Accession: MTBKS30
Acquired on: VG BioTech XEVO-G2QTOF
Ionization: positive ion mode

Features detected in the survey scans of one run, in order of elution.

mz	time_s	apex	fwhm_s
422.304	717	1.1e2	4
837.568	718	4.1e2	9
504.309	718	3.0e2	5
363.155	718	2.5e2	2
526.308	718	2.8e2	11
234.960	718	2.2e2	8
925.649	718	1.7e2	7
112.018	718	1.5e2	15
182.985	718	1.4e2	4
970.646	718	1.3e2	5
728.590	719	2.0e2	4
882.598	719	2.0e2	9
142.096	719	1.6e2	14
351.202	719	1.2e2	6
837.540	719	1.2e2	6
369.206	719	1.2e2	2
482.293	719	2.2e2	7
367.193	719	2.0e2	7
235.179	719	1.9e2	8
504.804	719	1.9e2	6
70.066	719	1.4e2	3
279.099	719	1.3e2	9
882.628	719	1.2e2	6
969.642	720	2.8e2	2
143.129	720	2.4e2	7
838.558	720	2.0e2	8
225.169	720	1.9e2	6
379.151	720	1.1e2	9
617.436	720	2.2e2	5
794.550	720	1.9e2	9
684.566	720	1.2e2	4
618.442	721	2.2e2	4
102.073	721	1.9e2	8
661.449	721	1.8e2	6
706.498	723	2.1e2	8
275.126	723	2.1e2	9
129.068	723	1.8e2	6
353.198	723	1.8e2	4
838.585	723	1.6e2	3
574.420	723	1.3e2	4
413.174	723	1.2e2	5
684.559	723	1.2e2	5
751.520	723	1.2e2	6
365.180	723	3.7e2	4
130.159	723	3.3e2	24
529.390	723	2.2e2	3
132.138	723	1.6e2	6
184.134	724	2.6e2	17
573.406	724	2.3e2	5
428.990	724	1.8e2	5
399.196	724	1.7e2	4
233.080	724	1.6e2	4
354.420	724	1.4e2	4
640.533	724	1.4e2	7
486.374	724	1.1e2	6
504.309	724	1.1e2	4
367.182	725	3.3e2	4
409.169	725	1.6e2	1
170.099	725	1.5e2	9
182.192	725	1.3e2	2
200.128	725	3.7e2	9
236.147	725	2.2e2	8
485.365	725	2.1e2	8
289.148	726	1.8e2	10
383.179	726	1.1e2	4
705.490	726	2.5e2	5
136.020	726	1.7e2	9
240.153	726	1.5e2	5
429.237	726	1.5e2	7
290.152	726	1.3e2	4
277.108	726	1.2e2	5
485.356	727	1.4e2	5
749.535	727	1.3e2	4
129.062	727	1.2e2	12
351.194	727	3.6e2	4
383.187	727	1.7e2	6
573.420	727	1.5e2	2
526.333	727	1.3e2	3
112.088	727	1.1e2	5
240.159	728	2.4e2	13
122.925	728	1.6e2	13
234.964	728	3.5e2	17
146.978	728	2.6e2	5
198.148	728	2.2e2	7
354.407	728	1.8e2	8
279.094	728	1.6e2	7
88.076	728	1.2e2	9
565.150	729	2.3e2	11
189.958	729	1.5e2	2
140.106	729	1.3e2	11
236.142	729	2.3e2	6
225.171	729	1.5e2	5
350.178	729	1.3e2	10
184.984	731	1.7e2	4
409.158	731	1.7e2	5
399.194	732	1.7e2	7
102.091	732	1.1e2	6
363.158	732	1.7e2	8
139.914	732	1.4e2	6
245.109	732	3.1e2	4
153.135	732	2.4e2	3
143.124	732	2.1e2	6
335.190	732	2.0e2	4
428.996	732	1.5e2	13
171.147	733	3.7e2	7
367.192	734	2.2e2	9
429.243	734	1.4e2	5
182.192	734	1.2e2	7
100.076	734	2.1e2	4
112.018	734	1.6e2	8
234.967	735	4.2e2	8
236.964	735	3.4e2	8
187.124	735	1.9e2	7
429.009	735	1.3e2	5
158.118	735	1.7e2	8
235.183	735	1.4e2	3
354.412	736	2.2e2	4
367.174	736	1.3e2	11
565.145	736	1.8e2	7
429.239	736	1.6e2	3
427.151	736	1.1e2	5
254.155	737	3.1e2	8
158.115	737	1.8e2	5
136.021	737	1.6e2	4
200.132	737	1.3e2	7
351.190	738	3.1e2	5
143.128	738	2.6e2	7
279.097	738	1.8e2	4
365.149	738	1.1e2	12
235.177	739	2.1e2	4
170.099	739	1.9e2	6
338.340	739	1.5e2	5
233.074	739	1.3e2	8
111.019	740	3.5e2	5
143.125	740	3.2e2	6
236.960	740	3.2e2	6
281.295	740	1.1e2	9
226.178	740	2.3e2	6
399.187	740	2.2e2	5
184.986	740	1.9e2	7
129.110	740	1.8e2	5
363.156	740	1.5e2	5
242.284	741	1.4e2	3
251.185	741	1.2e2	3
290.143	741	1.2e2	13
130.120	742	1.1e2	5
225.166	742	2.4e2	12
200.163	742	1.8e2	7
236.149	742	1.7e2	10
112.086	742	1.3e2	8
189.961	742	1.3e2	4
129.064	743	1.6e2	18
275.991	743	1.1e2	3
367.186	744	3.1e2	10
200.127	744	2.7e2	12
233.079	744	2.4e2	8
240.158	744	2.4e2	5
111.021	744	2.2e2	3
207.156	744	2.0e2	3
187.127	744	1.7e2	5
429.003	744	1.7e2	3
191.960	745	2.0e2	4
338.336	745	1.3e2	4
254.149	745	2.6e2	8
354.412	745	1.8e2	4
184.988	745	1.8e2	5
236.963	746	3.2e2	8
351.203	746	1.4e2	6
90.505	746	1.2e2	6
171.150	748	3.1e2	6
569.359	748	3.1e2	5
350.180	748	1.3e2	6
354.402	748	1.3e2	4
558.090	748	4.0e2	4
536.170	748	3.9e2	6
225.169	748	2.3e2	8
184.132	748	2.1e2	12
191.955	748	1.1e2	7
536.181	749	1.3e2	11
200.166	749	2.9e2	6
565.148	749	2.2e2	2
235.181	749	1.5e2	5
198.145	749	1.2e2	8
142.099	749	1.2e2	10
149.022	749	1.1e2	2
200.132	749	2.1e2	3
275.129	749	1.5e2	6
102.091	749	1.2e2	11
254.153	750	2.7e2	9
182.989	750	2.3e2	4
537.167	750	2.2e2	5
141.956	750	1.4e2	9
428.988	750	1.3e2	11
383.190	751	1.4e2	2
363.160	751	2.1e2	8
112.019	751	1.5e2	3
279.094	751	1.2e2	9
184.136	752	2.2e2	5
381.164	752	1.9e2	5
170.096	752	1.9e2	15
